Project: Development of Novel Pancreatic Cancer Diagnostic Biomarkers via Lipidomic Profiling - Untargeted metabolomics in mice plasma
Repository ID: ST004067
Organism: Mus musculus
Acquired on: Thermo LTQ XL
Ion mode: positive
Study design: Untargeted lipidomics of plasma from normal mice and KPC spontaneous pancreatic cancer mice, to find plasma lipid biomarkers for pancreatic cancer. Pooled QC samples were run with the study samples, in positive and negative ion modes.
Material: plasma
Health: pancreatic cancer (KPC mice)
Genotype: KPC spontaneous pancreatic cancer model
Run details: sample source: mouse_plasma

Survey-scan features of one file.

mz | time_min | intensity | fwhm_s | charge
280.161 | 0.17 | 3.3e5 | 7 | -
152.946 | 0.32 | 3.2e5 | 9 | -
280.161 | 0.43 | 3.0e5 | 5 | -
171.098 | 0.44 | 3.2e5 | 7 | -
152.946 | 0.53 | 2.9e5 | 12 | -
171.098 | 0.69 | 3.3e5 | 18 | -
115.369 | 0.80 | 3.2e5 | 6 | -
152.946 | 0.96 | 2.7e5 | 4 | -
195.035 | 1.04 | 6.0e5 | 3 | -
199.168 | 1.05 | 2.8e5 | 2 | -
80.947 | 1.12 | 6.6e5 | 2 | -
203.052 | 1.16 | 1.4e7 | 12 | -
271.039 | 1.20 | 8.2e5 | 4 | -
219.025 | 1.21 | 1.7e6 | 12 | -
204.055 | 1.21 | 9.4e5 | 8 | -
140.067 | 1.22 | 4.6e6 | 11 | -
116.070 | 1.23 | 1.2e6 | 11 | -
281.171 | 1.24 | 1.7e6 | 17 | -
217.103 | 1.25 | 6.7e6 | 12 | -
261.130 | 1.25 | 1.3e6 | 12 | -
104.106 | 1.25 | 1.2e6 | 12 | -
115.036 | 1.25 | 1.1e6 | 6 | -
301.140 | 1.26 | 4.0e6 | 14 | -
118.086 | 1.26 | 3.0e6 | 17 | -
226.950 | 1.26 | 2.0e6 | 10 | -
90.976 | 1.26 | 1.6e6 | 11 | -
216.922 | 1.26 | 1.1e6 | 12 | -
158.963 | 1.26 | 2.5e6 | 11 | -
150.058 | 1.26 | 1.0e6 | 6 | -
135.002 | 1.27 | 3.6e6 | 10 | -
270.977 | 1.27 | 1.5e6 | 5 | -
83.046 | 1.28 | 1.8e6 | 13 | -
157.083 | 1.29 | 1.6e6 | 17 | -
231.119 | 1.30 | 8.5e5 | 2 | -
132.101 | 1.34 | 9.7e6 | 16 | -
166.085 | 1.34 | 4.5e6 | 11 | -
245.135 | 1.34 | 1.2e6 | 4 | -
86.096 | 1.34 | 7.7e5 | 2 | -
289.161 | 1.34 | 1.2e6 | 5 | -
333.187 | 1.34 | 1.2e6 | 4 | -
